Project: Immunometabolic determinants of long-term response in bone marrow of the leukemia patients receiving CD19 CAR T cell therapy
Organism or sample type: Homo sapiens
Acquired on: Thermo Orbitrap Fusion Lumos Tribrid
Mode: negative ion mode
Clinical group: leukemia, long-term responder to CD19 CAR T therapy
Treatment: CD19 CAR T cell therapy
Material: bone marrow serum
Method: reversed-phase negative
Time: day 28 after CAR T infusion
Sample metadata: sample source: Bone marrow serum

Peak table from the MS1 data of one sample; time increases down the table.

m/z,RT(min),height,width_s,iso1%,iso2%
327.218,8.43,1.6e5,8,-,-
411.047,8.43,1.6e5,5,-,-
130.993,8.44,4.6e5,14,-,-
301.048,8.44,2.4e5,33,-,-
571.023,8.44,1.9e5,28,-,-
265.010,8.45,5.5e5,59,-,-
194.988,8.45,4.6e5,41,-,-
443.156,8.47,2.2e5,2,-,-
197.003,8.48,6.1e5,36,-,-
499.291,8.49,6.9e5,2,-,-
301.119,8.49,5.1e5,2,-,-
154.993,8.49,4.5e5,49,-,-
212.997,8.49,3.7e5,42,-,-
169.008,8.49,2.9e5,51,-,-
294.983,8.49,1.6e5,7,-,-
497.276,8.50,7.8e5,3,-,-
157.087,8.50,4.0e5,7,-,-
507.328,8.50,3.5e5,59,-,-
287.223,8.50,3.5e5,7,-,-
292.011,8.50,1.8e5,21,-,-
202.994,8.51,6.5e5,50,-,-
299.186,8.51,4.2e5,6,-,-
603.223,8.51,3.7e5,2,-,-
219.845,8.51,2.5e5,36,-,-
211.019,8.51,2.4e5,39,-,-
509.276,8.52,7.0e5,3,-,-
260.979,8.52,2.7e5,28,-,-
415.041,8.52,1.6e5,8,-,-
506.325,8.53,1.2e6,62,-,-
186.999,8.53,7.5e5,45,-,-
207.005,8.53,3.8e5,44,-,-
335.033,8.53,3.7e5,64,-,-
269.022,8.53,3.6e5,43,-,-
253.145,8.53,2.0e5,3,-,-
305.023,8.54,1.1e6,46,-,-
441.057,8.54,1.7e5,11,-,-
249.016,8.55,3.7e5,59,-,-
171.947,8.55,1.7e5,21,-,-
276.991,8.56,1.1e6,53,-,-
603.030,8.56,1.9e5,11,-,-
286.976,8.56,1.7e5,8,-,-
220.984,8.56,9.5e5,11,-,-
213.023,8.56,7.4e5,5,-,-
319.039,8.57,5.5e5,33,-,-
285.016,8.57,4.4e5,78,-,-
248.979,8.57,4.1e5,11,-,-
608.319,8.57,3.2e5,43,-,-
634.334,8.57,2.4e5,40,-,-
299.033,8.57,2.0e5,35,-,-
329.234,8.57,1.9e5,9,-,-
645.040,8.57,1.6e5,7,-,-
229.009,8.58,8.9e5,28,-,-
251.092,8.58,7.5e5,4,-,-
446.292,8.59,7.7e5,2,-,-
495.297,8.60,5.6e5,2,-,-
315.182,8.60,3.7e5,3,-,-
289.028,8.60,2.5e5,27,-,-
237.016,8.60,2.4e5,55,-,-
214.994,8.61,1.0e6,34,-,-
625.360,8.61,9.2e5,3,-,-
257.819,8.61,2.6e5,20,-,-
255.822,8.61,2.4e5,5,-,-
411.185,8.62,5.1e5,5,-,-
279.124,8.62,4.3e5,2,-,-
162.999,8.62,2.9e5,5,-,-
497.045,8.62,1.7e5,13,-,-
166.993,8.63,2.6e5,44,-,-
496.304,8.64,9.6e5,4,24,-
337.142,8.64,4.8e5,6,-,-
635.036,8.64,1.9e5,12,-,-
413.201,8.65,4.7e5,5,-,-
595.289,8.65,4.5e5,21,-,-
275.013,8.65,3.6e5,40,-,-
217.009,8.65,2.5e5,44,-,-
173.926,8.65,2.1e5,31,-,-
507.029,8.65,2.0e5,19,-,-
267.026,8.65,1.9e5,39,-,-
612.261,8.65,1.8e5,27,-,-
719.535,8.65,1.7e5,7,-,-
373.032,8.65,1.6e5,38,-,-
245.103,8.65,1.6e5,37,-,-
470.991,8.65,1.6e5,4,-,-
567.318,8.67,1.0e6,4,34,-
285.207,8.67,8.3e5,5,-,-
187.134,8.67,7.0e5,2,-,-
611.381,8.67,4.6e5,2,-,-
284.980,8.67,3.9e5,21,-,-
178.296,8.67,3.6e5,4,-,-
427.180,8.67,1.8e5,6,-,-
631.024,8.67,1.7e5,10,-,-
283.001,8.68,1.1e6,50,-,-
505.208,8.68,1.0e6,2,-,-
297.017,8.68,4.5e5,62,-,-
185.118,8.68,4.4e5,9,-,-
501.000,8.68,1.6e5,6,-,-
319.002,8.69,1.1e6,54,-,-
369.174,8.70,9.5e5,5,-,-
213.015,8.70,2.3e5,25,-,-
236.979,8.71,1.1e6,3,-,-
329.004,8.71,1.0e6,20,-,-
